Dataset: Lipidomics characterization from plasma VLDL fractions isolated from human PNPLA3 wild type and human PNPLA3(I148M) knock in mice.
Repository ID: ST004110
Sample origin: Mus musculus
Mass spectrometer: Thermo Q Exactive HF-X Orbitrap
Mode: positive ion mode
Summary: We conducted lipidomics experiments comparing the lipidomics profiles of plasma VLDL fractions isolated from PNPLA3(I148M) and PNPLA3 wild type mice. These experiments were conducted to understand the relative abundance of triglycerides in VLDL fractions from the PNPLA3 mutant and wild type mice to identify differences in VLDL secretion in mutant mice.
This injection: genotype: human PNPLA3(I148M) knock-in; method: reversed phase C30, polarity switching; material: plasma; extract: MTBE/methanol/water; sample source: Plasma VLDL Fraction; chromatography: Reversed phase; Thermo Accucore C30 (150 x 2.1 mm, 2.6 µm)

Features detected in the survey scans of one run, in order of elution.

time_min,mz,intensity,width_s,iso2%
20.78,573.4881,3.1e5,4,-
20.78,369.3505,3.0e5,13,-
20.78,202.1380,2.5e5,86,-
20.78,272.9697,2.2e5,66,-
20.78,239.1043,1.7e5,10,-
20.80,891.7765,5.3e5,8,-
20.80,297.1219,4.1e5,84,-
20.80,313.1618,2.7e5,52,-
20.80,213.0868,2.7e5,65,-
20.80,219.0859,2.4e5,36,-
20.80,384.3472,2.2e5,7,-
20.81,224.9490,5.2e5,7,-
20.81,700.6069,4.2e5,40,-
20.81,1055.8948,4.1e5,6,-
20.83,319.1725,4.7e5,32,-
20.83,913.7979,4.6e5,11,-
20.83,752.5214,4.6e5,53,-
20.83,232.1122,4.2e5,28,-
20.83,224.8343,4.1e5,13,-
20.83,589.6033,3.6e5,59,-
20.83,881.7586,3.4e5,7,-
20.83,241.0957,3.0e5,98,-
20.83,702.5370,2.5e5,30,-
20.83,771.6712,2.3e5,15,-
20.84,665.5992,4.7e5,11,-
20.84,855.7473,4.6e5,5,-
20.84,420.3319,4.5e5,5,-
20.84,991.7689,4.0e5,7,-
20.84,213.0982,3.9e5,108,-
20.84,288.2532,3.8e5,9,-
20.84,309.2278,3.6e5,17,-
20.84,351.3298,3.6e5,18,-
20.84,331.1124,3.5e5,46,-
20.84,953.8239,3.4e5,5,-
20.84,263.1251,3.4e5,48,-
20.84,204.1173,3.3e5,41,-
20.84,246.1204,2.9e5,30,-
20.84,571.4613,2.7e5,25,-
20.84,241.1294,2.7e5,105,-
20.84,295.2492,2.3e5,57,-
20.84,667.6633,2.2e5,10,-
20.84,252.1448,1.9e5,4,-
20.84,903.7838,1.9e5,10,-
20.86,304.2494,5.1e5,62,-
20.86,546.2855,3.8e5,26,-
20.86,255.1816,3.8e5,266,-
20.86,968.8355,3.5e5,5,-
20.86,279.1814,3.4e5,38,-
20.86,1056.8967,3.3e5,5,-
20.86,243.1452,3.3e5,234,-
20.86,455.3774,3.1e5,62,-
20.86,227.2118,2.7e5,71,-
20.86,309.1305,2.5e5,58,-
20.86,628.4999,2.2e5,9,-
20.87,224.8382,4.9e5,14,-
20.87,993.7792,4.5e5,5,-
20.87,353.1546,3.7e5,150,-
20.87,283.2127,3.2e5,15,-
20.87,269.1971,3.1e5,54,-
20.87,684.6119,2.8e5,28,-
20.87,549.5370,2.0e5,9,-
20.89,409.2548,3.3e5,60,-
20.89,280.0966,3.1e5,110,-
20.89,339.1391,2.8e5,246,-
20.89,293.2698,2.7e5,64,-
20.89,679.6344,2.6e5,15,-
20.89,255.0853,2.6e5,21,-
20.89,205.0748,2.4e5,7,-
20.89,311.1824,2.2e5,13,-
20.89,287.1466,1.8e5,15,-
20.90,517.2565,4.1e5,142,-
20.90,345.1882,2.7e5,16,-
20.90,249.1707,2.6e5,131,-
20.90,204.1240,2.3e5,9,-
20.90,338.2174,2.3e5,16,-
20.90,248.1869,2.0e5,14,-
20.91,265.0906,3.4e5,43,-
20.91,227.1755,3.1e5,326,-
20.91,279.0933,2.6e5,166,-
20.91,237.1957,2.3e5,4,-
20.91,280.1759,2.3e5,12,-
20.91,240.1706,2.1e5,19,-
20.91,669.6281,1.8e5,7,-
20.91,277.2020,1.6e5,7,-
20.93,786.6852,3.5e5,110,-
20.93,990.8289,3.1e5,5,-
20.93,243.1816,1.8e5,14,-
20.94,705.5849,4.1e5,8,-
20.94,226.1912,3.7e5,149,-
20.94,230.9493,2.7e5,4,-
20.94,392.2880,2.0e5,5,-
20.94,323.1452,1.8e5,13,-
20.94,308.2431,1.5e5,9,-
20.96,230.6986,4.0e5,6,-
20.96,230.9422,3.9e5,4,-
20.96,261.0658,2.8e5,18,-
20.96,265.2386,2.7e5,107,-
20.96,989.8275,2.7e5,4,-
20.96,978.8171,2.6e5,4,-
20.96,469.3935,2.5e5,13,-
